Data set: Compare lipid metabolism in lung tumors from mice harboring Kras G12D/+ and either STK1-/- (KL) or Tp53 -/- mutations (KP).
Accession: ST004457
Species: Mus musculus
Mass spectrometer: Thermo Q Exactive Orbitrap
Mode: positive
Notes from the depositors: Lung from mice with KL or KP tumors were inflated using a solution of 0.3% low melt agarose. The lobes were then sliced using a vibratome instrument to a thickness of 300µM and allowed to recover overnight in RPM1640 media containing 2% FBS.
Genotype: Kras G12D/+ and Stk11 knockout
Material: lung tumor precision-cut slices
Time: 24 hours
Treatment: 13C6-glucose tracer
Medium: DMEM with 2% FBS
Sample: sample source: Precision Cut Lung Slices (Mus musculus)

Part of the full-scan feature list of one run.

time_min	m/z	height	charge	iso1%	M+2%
13.14	864.647	1.7e7	1	55	-
13.14	687.566	1.0e7	1	45	14
13.14	644.597	2.9e7	1	45	13
13.14	684.556	2.1e7	1	51	13
13.14	626.587	2.1e7	1	42	11
13.15	610.540	1.2e8	1	41	10
13.15	613.550	6.1e7	1	38	8
13.16	575.503	6.9e7	1	46	11
13.16	578.513	3.6e7	1	35	8
13.16	822.637	1.3e7	1	54	-
13.16	615.495	9.4e6	1	39	7
13.17	971.789	3.9e7	-	-	-
13.17	840.648	1.3e7	-	-	-
13.18	920.770	3.1e8	1	65	24
13.18	870.754	5.5e7	1	62	-
13.21	813.684	1.7e8	1	51	18
13.21	730.574	3.1e7	1	43	12
13.21	565.566	2.0e7	1	37	8
13.21	748.621	1.5e7	1	44	13
13.21	817.697	8.0e6	1	46	38
13.24	780.590	6.4e7	1	51	-
13.24	660.556	3.9e7	1	44	12
13.24	663.566	2.5e7	1	41	12
13.25	643.529	7.5e6	1	40	14
13.26	824.652	5.4e7	1	47	15
13.26	772.621	7.8e6	1	51	-
13.26	825.684	7.6e6	1	56	15
13.27	603.572	7.7e6	1	40	9
13.28	568.535	8.5e6	1	42	9
13.29	848.616	9.8e6	-	-	-
13.30	636.556	3.4e7	1	40	10
13.30	926.816	2.6e7	1	62	26
13.30	639.566	1.6e7	1	39	11
13.30	601.519	1.5e7	1	42	11
13.30	804.590	1.3e7	1	54	-
13.31	774.637	1.4e7	1	52	13
13.31	890.663	1.1e7	1	54	17
13.33	690.618	2.4e7	1	52	13
13.33	782.604	9.6e6	1	48	18
13.34	787.668	2.6e8	1	48	17
13.34	809.651	7.8e6	1	44	-
13.34	810.682	7.7e6	1	34	-
13.38	813.684	1.3e9	1	53	16
13.38	835.665	2.8e7	1	51	15
13.38	822.739	1.6e7	1	53	17
13.38	819.703	9.4e6	-	-	-
13.40	1626.361	2.2e7	1	111	64
13.41	817.696	1.5e7	1	39	-
13.46	866.663	1.9e7	1	51	21
13.46	627.641	1.0e7	1	42	10
13.46	609.630	9.7e6	1	38	9
13.49	551.503	9.7e7	1	37	8
13.49	586.540	4.8e7	1	38	10
13.49	589.550	3.2e7	1	36	8
13.49	566.553	1.2e7	1	47	-
13.49	568.560	1.1e7	1	37	-
13.49	564.547	1.0e7	1	54	-
13.49	578.594	9.2e6	1	48	-
13.49	580.600	9.1e6	1	37	-
13.49	576.587	8.6e6	-	-	-
13.50	554.513	5.9e7	1	37	8
13.52	817.650	7.4e6	1	38	-
13.55	725.396	3.8e7	1	33	5
13.55	816.647	1.5e7	-	-	-
13.57	620.597	1.3e7	1	43	17
13.57	602.586	1.0e7	1	47	15
13.60	839.699	5.4e7	1	52	16
13.60	899.779	2.3e7	1	11	-
13.62	625.519	1.9e7	1	44	-
13.62	901.725	1.8e7	1	61	20
13.63	896.770	4.7e8	1	65	21
13.63	642.545	7.9e7	1	47	-
13.64	612.556	5.0e7	1	41	10
13.64	615.566	2.6e7	1	39	11
13.64	832.240	1.3e7	1	74	58
13.65	789.684	3.0e7	1	49	20
13.65	668.594	1.2e7	1	45	14
13.66	646.613	1.6e8	1	47	13
13.66	628.602	1.2e8	1	48	12
13.66	577.519	5.1e7	1	43	10
13.66	580.529	2.6e7	1	40	10
13.68	842.663	1.0e7	-	-	-
13.73	815.699	2.1e8	1	51	19
13.73	801.684	4.1e7	1	53	14
13.73	837.682	9.4e6	1	53	-
13.74	618.545	7.9e7	1	43	8
13.74	601.519	4.0e7	1	40	-
13.74	686.571	3.4e7	1	42	11
13.74	689.581	7.3e6	1	41	-
13.75	644.561	2.1e8	1	45	10
13.75	627.534	5.7e7	1	47	11
13.77	649.516	1.9e7	1	46	9
13.77	655.602	1.2e7	1	48	11
13.77	858.754	1.1e7	1	59	-
13.78	900.800	3.5e7	-	-	-
13.78	850.632	9.6e6	1	54	23
13.81	827.699	1.2e7	-	-	-
13.82	850.785	2.1e8	1	59	18
13.82	901.804	2.2e7	1	34	-
13.83	892.678	1.6e7	1	47	16
13.84	662.571	6.4e7	1	43	11
13.84	665.581	1.4e7	1	36	11
13.84	645.545	1.2e7	1	42	13
13.87	996.801	8.1e6	-	-	-
13.88	946.785	1.1e8	1	68	-
13.88	620.561	5.3e7	1	44	8
13.89	603.534	4.1e7	1	40	9
13.89	868.679	1.3e7	1	56	19
13.89	951.740	7.3e6	1	67	26
13.90	638.571	2.7e7	1	43	12
13.91	641.581	1.1e7	1	36	15
13.92	948.791	2.6e7	-	-	-
13.95	596.561	9.2e6	1	41	-
13.96	648.628	4.1e7	1	49	19
13.98	688.587	7.9e6	1	46	15
13.99	873.773	3.8e8	1	32	7
13.99	925.804	2.9e7	-	-	-
13.99	877.724	2.7e7	-	-	-
13.99	593.598	1.6e7	1	38	10
14.02	872.770	6.2e8	-	-	-
14.02	646.577	5.9e7	1	45	9
14.02	834.754	2.2e7	1	60	-
14.02	878.728	1.5e7	-	-	-
14.02	812.697	1.4e7	1	40	9
14.03	629.550	2.3e7	1	42	11
14.04	631.603	9.1e6	1	42	9
14.09	831.753	7.2e6	1	63	-
14.09	837.681	2.4e7	1	55	-
14.10	815.700	6.7e8	1	53	16
14.10	821.719	1.6e7	1	41	41
14.10	833.759	8.2e6	-	-	-
14.16	622.613	2.5e7	1	46	18
14.17	604.602	2.3e7	1	43	18
14.18	796.739	3.9e7	1	53	17
14.18	841.715	2.4e7	1	53	18
14.19	928.832	1.4e7	-	-	-
14.21	906.259	1.1e7	1	73	58
14.21	637.662	1.0e7	1	51	10
14.22	716.634	2.9e7	1	52	14
14.22	655.672	1.5e7	1	42	9
14.25	648.629	2.0e8	1	48	12
14.25	630.618	1.6e8	1	45	12
14.25	929.835	8.9e6	-	-	-
14.26	670.610	1.4e7	1	46	15
14.31	922.786	2.2e8	1	66	25
14.31	878.816	4.8e7	1	59	17
14.32	579.534	1.5e7	1	39	9
14.32	582.544	1.1e7	1	37	14
14.32	614.571	8.4e6	1	44	12
14.37	753.428	2.7e7	1	38	6
14.37	572.561	1.1e7	1	45	10
14.38	537.524	2.0e7	1	32	7
14.38	927.740	1.5e7	1	67	-
14.38	555.534	1.5e7	1	37	7
14.38	844.679	8.4e6	1	51	19
14.40	646.577	1.1e7	1	44	-
14.44	666.618	1.0e8	1	50	12
14.44	671.573	9.0e6	1	51	-
14.46	670.576	9.2e6	-	-	-
14.46	870.695	8.6e6	1	56	-
14.47	656.634	7.4e6	1	50	15
14.48	817.715	5.3e7	1	51	-
14.48	624.629	1.2e7	1	48	-
14.48	674.644	1.2e7	1	47	13
14.48	885.773	7.9e6	-	-	-
14.51	640.587	1.9e7	1	42	10
14.51	884.770	1.2e7	-	-	-
14.51	819.722	1.1e7	-	-	-
14.51	918.695	8.5e6	1	61	19
14.51	605.550	1.7e7	1	43	10
14.51	690.603	7.4e6	1	49	17
14.52	852.647	1.2e7	1	54	17
14.56	972.801	2.6e7	-	-	-
14.56	648.593	1.6e7	1	44	13
14.56	598.577	9.0e6	1	37	9
14.58	650.644	6.2e7	1	48	18
14.59	829.715	9.3e6	1	50	16
14.59	733.599	7.4e6	1	46	67
14.61	636.629	7.6e6	1	40	14
14.62	672.592	1.3e7	1	50	10
14.62	646.577	1.1e7	1	45	-
14.62	996.801	9.1e6	1	73	-
14.63	894.695	1.6e7	1	53	-
14.66	973.804	1.7e7	-	-	-
14.70	952.832	1.1e7	1	66	-
14.78	899.788	1.4e8	-	-	-
14.78	926.816	3.3e7	1	61	-
14.78	856.775	1.2e7	1	57	19
14.78	903.740	1.1e7	1	64	-
14.85	898.781	2.3e8	-	-	-
14.85	860.770	1.7e7	1	63	19
14.85	980.277	1.1e7	1	85	75
14.89	822.754	4.0e8	1	57	17
14.89	827.709	1.3e7	1	53	-
14.94	825.763	1.4e7	-	-	-
14.98	900.798	1.0e8	-	-	-
14.98	902.806	2.0e7	-	-	-
14.98	950.816	1.7e7	1	67	-
15.05	901.803	5.9e7	-	-	-
15.05	896.770	7.0e8	1	63	-
15.05	901.724	3.4e7	-	-	-
15.06	843.731	1.0e7	-	-	-
15.10	917.698	7.3e6	1	75	-
15.11	650.644	1.7e8	1	47	15
15.11	632.633	1.4e8	1	47	13
15.11	902.727	2.2e7	-	-	-
15.11	654.657	9.5e6	1	38	103
15.11	636.647	7.5e6	1	47	-
15.17	556.529	7.5e6	1	41	8
15.30	958.879	1.0e7	1	71	24
15.34	607.566	8.9e6	1	42	10
15.38	781.459	1.5e7	1	38	8
15.40	899.788	8.7e7	-	-	-
15.40	872.711	1.1e7	1	59	20
15.48	876.801	1.5e8	-	-	-
15.49	881.756	8.1e6	1	56	-
15.50	672.727	7.3e6	1	36	57
15.51	877.804	9.0e7	-	-	-
15.51	652.660	4.5e7	1	47	28
15.51	882.790	2.0e7	1	66	-
15.51	656.673	1.1e7	1	44	107
15.66	1054.296	1.0e7	1	93	86
15.66	905.835	7.7e6	1	32	-
15.69	693.637	1.1e7	1	27	8
15.73	692.633	2.1e7	-	-	-
15.79	742.649	1.0e7	1	62	-
15.82	948.801	3.7e7	1	70	-
15.82	972.801	3.6e7	1	68	-
15.82	893.699	8.3e6	1	54	19
15.83	873.772	5.0e8	-	-	-
15.84	878.728	2.3e7	1	29	8
15.87	872.770	8.1e8	-	-	-
15.87	874.776	1.6e8	1	20	3
15.87	877.724	3.8e7	-	-	-
15.89	996.801	1.4e7	1	67	-
15.94	922.785	3.0e8	1	66	27
15.94	927.740	1.7e7	1	68	23
16.06	926.816	5.2e7	-	-	-
16.06	976.832	1.1e7	1	70	-
16.07	928.826	1.4e7	1	52	-
16.12	927.819	3.5e7	-	-	-
16.12	886.785	7.5e6	1	60	-
16.13	854.758	2.3e7	1	56	17
16.13	886.821	7.4e6	1	59	-
16.19	896.769	9.4e6	1	53	-
16.21	854.727	2.5e7	1	34	-
16.23	869.698	1.0e7	1	62	20
16.23	878.780	7.5e6	1	60	16
16.24	848.770	1.4e9	1	59	18
16.24	575.503	1.6e7	1	41	8
16.24	551.503	8.7e6	-	-	-
16.25	1679.506	1.2e7	1	115	68
16.26	853.724	4.7e7	-	-	-
16.37	928.775	1.9e7	1	71	26
16.43	584.561	2.1e7	1	41	7
16.48	904.823	1.9e7	-	-	-
16.52	910.820	1.3e7	1	64	20
16.56	1128.315	1.0e7	1	105	97
16.61	952.832	1.3e7	-	-	-
16.63	904.744	1.8e7	-	-	-
16.63	908.805	1.2e7	1	67	-
16.63	858.790	1.0e7	-	-	-
16.64	898.786	5.3e8	1	63	21
16.64	903.819	5.4e7	-	-	-
16.64	953.835	9.7e6	-	-	-
16.67	902.816	8.4e7	-	-	-
16.67	903.740	2.8e7	-	-	-
16.71	972.801	7.7e7	1	69	28
16.78	746.681	9.3e6	1	58	-
16.89	954.790	1.7e7	1	72	25
16.90	841.801	1.6e7	1	59	19
16.96	880.774	1.5e7	-	-	-
16.97	830.759	8.4e6	-	-	-
17.03	881.778	9.5e6	-	-	-
17.10	874.786	8.2e8	1	61	19
17.10	948.801	1.1e8	1	70	-
17.10	879.740	3.9e7	1	57	19
17.15	895.714	7.5e6	-	-	-
17.18	837.773	1.3e7	1	32	-
17.22	872.771	9.4e6	1	61	-
17.24	718.649	3.0e7	-	-	-
17.24	904.775	2.4e7	1	66	21
17.24	836.770	2.2e7	-	-	-
17.27	719.653	1.6e7	-	-	-
17.31	974.817	2.0e7	-	-	-
17.34	975.820	1.4e7	1	37	-
17.34	910.786	1.4e7	1	69	23
17.41	924.801	1.2e8	-	-	-
17.41	926.808	2.7e7	1	23	-
17.44	925.804	7.9e7	-	-	-
17.48	998.817	8.8e6	1	72	-
17.49	929.756	9.0e6	-	-	-
17.55	950.808	2.8e7	-	-	-
17.55	929.836	1.5e7	-	-	-
17.58	884.806	9.6e6	1	61	-
17.59	953.756	7.9e6	-	-	-
17.60	928.832	2.1e7	-	-	-
17.65	849.774	9.6e6	1	29	-
17.65	900.801	2.6e7	1	59	-
17.68	930.791	7.8e6	1	66	23
